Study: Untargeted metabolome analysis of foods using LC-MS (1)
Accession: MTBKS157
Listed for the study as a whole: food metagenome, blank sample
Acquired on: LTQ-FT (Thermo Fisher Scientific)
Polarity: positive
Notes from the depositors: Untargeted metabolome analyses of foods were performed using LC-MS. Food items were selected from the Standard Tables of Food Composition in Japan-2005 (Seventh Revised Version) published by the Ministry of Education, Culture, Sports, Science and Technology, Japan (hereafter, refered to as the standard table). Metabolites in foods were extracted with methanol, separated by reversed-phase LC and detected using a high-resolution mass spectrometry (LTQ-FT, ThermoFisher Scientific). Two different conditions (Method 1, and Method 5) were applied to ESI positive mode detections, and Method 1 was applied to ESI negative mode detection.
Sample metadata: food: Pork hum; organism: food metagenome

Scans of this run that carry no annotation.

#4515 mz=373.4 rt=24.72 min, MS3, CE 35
356.2 [53], 355.2 [4], 276.2 [4], 258.8 [11], 226.1 [100]

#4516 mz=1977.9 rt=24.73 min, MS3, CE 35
1976.2 [5], 1974.8 [4], 1971.8 [6], 1971.2 [8], 1966.3 [9], 1958.7 [4], 1957.8 [6], 1954.2 [100], 1953.6 [13], 1952.4 [3], 1947.2 [16], 1941.2 [4], 1935.8 [49], 1933.6 [4], 1910.0 [4]

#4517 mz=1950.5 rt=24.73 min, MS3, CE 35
1948.6 [100], 1947.8 [14], 1946.5 [14], 1945.8 [17], 1942.1 [43], 1939.7 [5], 1937.4 [7], 1931.8 [5], 1930.8 [15], 1929.0 [27], 1925.9 [3], 1923.5 [10], 1912.2 [23], 1910.2 [5], 1908.5 [23], 1906.8 [28], 1904.9 [10], 1902.5 [10], 1901.2 [11], 1884.0 [12], 1880.0 [6], 1875.7 [22], 1872.7 [13], 1868.6 [4], 1864.0 [16], 1857.7 [10], 1854.3 [8], 1853.6 [17], 1851.5 [4], 1848.8 [47], 1837.6 [7], 1787.9 [4], 1784.7 [3], 1773.4 [3]

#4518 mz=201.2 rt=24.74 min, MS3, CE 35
173.0 [100], 172.3 [8], 155.1 [9]

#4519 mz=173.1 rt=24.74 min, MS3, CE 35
156.2 [19], 143.2 [10], 128.1 [34], 117.4 [3], 105.0 [9], 87.0 [100], 86.0 [65]

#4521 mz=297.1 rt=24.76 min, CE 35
280.1 [3], 279.0 [100], 262.1 [15], 261.1 [18], 251.1 [23], 237.0 [3], 182.1 [10]

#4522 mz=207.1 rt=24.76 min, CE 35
200.5 [23], 198.1 [15], 193.2 [8], 189.1 [52], 178.7 [63], 176.0 [4], 163.2 [6], 160.9 [16], 151.0 [100], 147.1 [4], 145.0 [83], 133.0 [57], 129.0 [4], 125.0 [3], 115.8 [6], 98.8 [5], 89.1 [22]

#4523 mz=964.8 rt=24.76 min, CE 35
946.7 [64], 883.0 [46], 846.3 [40], 799.1 [100], 788.0 [13], 761.3 [7], 625.0 [43], 459.4 [48]

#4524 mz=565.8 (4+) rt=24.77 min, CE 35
1999.7 [41], 1996.8 [6], 1995.4 [17], 1993.9 [12], 1987.0 [14], 1981.2 [10], 1979.9 [11], 1978.3 [92], 1976.4 [37], 1974.1 [13], 1963.1 [10], 1961.5 [9], 1960.9 [41], 1958.1 [7], 1955.0 [20], 1952.4 [14], 1951.4 [8], 1942.9 [31], 1938.1 [11], 1932.8 [16], 1921.8 [67], 1901.9 [28], 1900.8 [13], 1899.3 [12], 1889.4 [18], 1885.9 [13], 911.6 [6], 706.1 [8], 702.9 [10], 702.2 [69], 696.5 [41], 659.8 [100], 640.6 [53], 634.5 [7], 527.1 [79], 522.7 [39]

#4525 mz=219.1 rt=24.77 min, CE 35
201.1 [100], 173.1 [64], 132.1 [45]

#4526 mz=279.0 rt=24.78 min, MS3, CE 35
262.1 [49], 261.1 [100], 251.1 [11], 237.0 [23], 233.0 [6]

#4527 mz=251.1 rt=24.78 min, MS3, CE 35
234.1 [15], 233.1 [100], 216.1 [6], 207.1 [4], 206.0 [19], 191.0 [29], 188.1 [19], 136.0 [33]

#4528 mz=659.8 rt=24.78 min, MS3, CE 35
649.8 [12], 640.5 [7], 608.3 [100], 483.4 [8], 308.1 [5], 268.0 [8], 222.2 [4]

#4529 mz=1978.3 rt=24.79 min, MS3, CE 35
1978.6 [4], 1972.6 [10], 1971.9 [5], 1970.2 [13], 1959.4 [5], 1949.3 [100], 1939.7 [3], 1902.3 [6], 1877.2 [21], 1858.6 [14], 1804.3 [12]

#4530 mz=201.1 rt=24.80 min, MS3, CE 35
173.0 [100], 166.1 [4]

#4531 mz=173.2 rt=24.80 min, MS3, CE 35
155.9 [5], 155.0 [5], 143.0 [6], 128.1 [81], 105.1 [7], 98.5 [7], 87.0 [100], 85.9 [33], 70.1 [9]

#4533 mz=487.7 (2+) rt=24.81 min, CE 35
761.6 [14], 760.4 [100], 724.6 [5], 673.5 [6], 646.4 [4], 478.8 [28], 470.8 [4], 470.0 [27], 457.4 [7], 329.3 [4], 215.0 [17], 187.1 [13]

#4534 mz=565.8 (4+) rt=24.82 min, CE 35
1999.5 [17], 1998.1 [9], 1992.5 [3], 1989.7 [8], 1985.5 [14], 1984.9 [13], 1982.4 [5], 1966.6 [7], 1964.6 [4], 1958.9 [100], 1956.4 [13], 1949.2 [4], 1944.6 [14], 1939.8 [7], 1920.7 [4], 1899.5 [3], 1871.4 [3], 702.4 [53], 696.5 [13], 659.8 [64], 640.7 [29], 557.1 [3], 527.1 [33], 522.6 [14]

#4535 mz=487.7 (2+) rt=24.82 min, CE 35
762.6 [4], 761.5 [27], 760.4 [100], 673.5 [5], 646.4 [6], 572.5 [9], 479.0 [30], 470.8 [5], 469.9 [26], 457.3 [8], 450.5 [4], 385.3 [3], 381.0 [6], 329.3 [9], 215.0 [16], 187.1 [9]

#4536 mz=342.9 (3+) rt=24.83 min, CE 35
456.5 [100], 447.6 [24], 445.4 [6], 388.1 [4]

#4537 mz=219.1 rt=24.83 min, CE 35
201.1 [100], 173.1 [83], 132.0 [44]

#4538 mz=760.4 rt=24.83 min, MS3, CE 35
744.5 [9], 742.6 [27], 712.4 [38], 685.6 [5], 683.1 [58], 681.7 [3], 580.8 [18], 549.5 [15], 457.4 [100], 440.4 [42], 439.3 [24], 366.3 [5], 348.3 [7], 341.7 [22], 329.5 [13], 283.3 [9]

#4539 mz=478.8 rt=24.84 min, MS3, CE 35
470.5 [100], 457.5 [48], 449.0 [84], 448.1 [24], 442.8 [36], 430.9 [90], 414.1 [26], 395.3 [88], 329.5 [28], 177.0 [15]

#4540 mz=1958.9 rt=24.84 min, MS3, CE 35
1954.7 [8], 1953.6 [42], 1946.6 [6], 1944.4 [10], 1938.1 [21], 1932.1 [10], 1927.2 [12], 1926.3 [10], 1924.5 [86], 1920.3 [23], 1919.7 [23], 1913.2 [19], 1911.2 [6], 1907.3 [18], 1903.9 [48], 1903.2 [54], 1901.9 [19], 1897.4 [11], 1892.5 [100], 1890.2 [19], 1883.6 [16], 1873.7 [43], 1867.3 [6], 1866.2 [13], 1865.4 [11], 1864.4 [6], 1853.4 [11], 1849.3 [7], 1838.9 [6], 1826.5 [28], 1822.1 [7], 1818.5 [5], 1802.0 [7], 1790.7 [10], 1751.3 [64], 1512.2 [8]

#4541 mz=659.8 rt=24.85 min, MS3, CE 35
640.6 [47], 608.9 [61], 608.1 [100], 602.1 [44], 597.6 [35], 585.8 [5], 268.2 [4]

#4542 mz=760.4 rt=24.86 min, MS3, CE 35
743.4 [22], 742.2 [5], 730.3 [4], 726.7 [6], 716.1 [5], 685.5 [6], 681.4 [4], 572.3 [7], 509.3 [3], 458.4 [3], 457.4 [100], 440.5 [9], 439.5 [15], 422.4 [4], 312.2 [20]

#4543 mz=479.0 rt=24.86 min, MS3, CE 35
469.9 [100], 461.4 [17], 457.0 [13], 448.3 [24], 440.3 [6], 430.4 [42], 427.1 [31], 421.3 [26], 414.4 [9], 385.0 [3], 367.5 [8], 329.3 [4], 306.2 [16], 266.3 [16], 215.1 [5]

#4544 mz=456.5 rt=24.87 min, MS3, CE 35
448.5 [4], 447.6 [100], 439.4 [5], 438.7 [8], 387.9 [14], 235.1 [3]

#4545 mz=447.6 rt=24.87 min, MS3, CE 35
447.7 [5], 444.7 [7], 439.6 [64], 438.8 [100], 433.8 [30], 397.0 [7], 392.4 [12], 379.5 [9], 348.3 [8], 330.5 [37], 313.5 [17], 307.6 [12], 299.2 [10], 185.9 [6]

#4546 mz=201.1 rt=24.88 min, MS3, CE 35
173.1 [100], 171.9 [14], 155.2 [13]

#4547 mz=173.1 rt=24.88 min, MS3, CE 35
156.3 [5], 142.9 [8], 128.0 [73], 126.1 [3], 116.9 [14], 86.9 [100], 86.0 [42]

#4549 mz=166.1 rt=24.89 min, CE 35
148.9 [9], 120.0 [100]

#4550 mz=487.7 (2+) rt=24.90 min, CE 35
761.6 [34], 760.5 [100], 724.6 [4], 673.5 [3], 663.6 [3], 646.2 [6], 590.8 [6], 572.9 [14], 528.1 [7], 523.4 [5], 478.9 [18], 475.8 [8], 470.0 [44], 469.2 [6], 458.3 [11], 457.3 [8], 443.8 [5], 436.1 [3], 415.9 [4], 372.0 [7], 329.3 [5], 302.4 [4], 269.0 [3], 215.1 [17], 187.1 [14]

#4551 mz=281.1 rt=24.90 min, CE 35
271.9 [9], 270.0 [11], 269.4 [3], 264.1 [17], 263.1 [20], 235.0 [6], 221.2 [3], 214.9 [3], 182.1 [25], 136.0 [4], 120.0 [100]

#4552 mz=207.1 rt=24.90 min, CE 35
189.0 [47], 186.5 [3], 178.7 [5], 164.0 [5], 161.1 [6], 150.9 [100], 145.1 [29], 133.1 [29], 128.9 [5], 117.1 [4], 88.8 [13]

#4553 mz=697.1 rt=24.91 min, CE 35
679.2 [45], 662.6 [7], 661.4 [15], 654.5 [15], 637.7 [7], 605.8 [5], 599.2 [100], 568.1 [7], 532.1 [4], 518.5 [7], 500.3 [23], 467.1 [18], 456.9 [11], 453.5 [4], 420.2 [58], 398.4 [9], 374.3 [19], 371.7 [12], 351.8 [5]

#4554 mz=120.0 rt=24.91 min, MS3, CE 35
103.0 [81], 93.0 [100], 90.9 [24], 79.1 [33]

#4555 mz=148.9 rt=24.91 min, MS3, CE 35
141.0 [5], 131.0 [100]

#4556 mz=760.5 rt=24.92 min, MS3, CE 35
743.4 [13], 742.7 [21], 730.7 [12], 716.4 [6], 703.6 [24], 685.4 [21], 651.5 [7], 640.3 [5], 625.5 [3], 538.5 [12], 494.3 [5], 458.8 [4], 457.3 [100], 441.4 [8], 440.5 [17], 439.3 [14], 422.5 [9], 400.1 [9], 363.4 [4], 329.3 [5], 312.3 [8], 237.2 [3], 215.1 [4]

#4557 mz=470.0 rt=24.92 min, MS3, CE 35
460.9 [50], 452.5 [12], 393.7 [17], 362.8 [100], 357.3 [91], 329.4 [24], 187.2 [69]
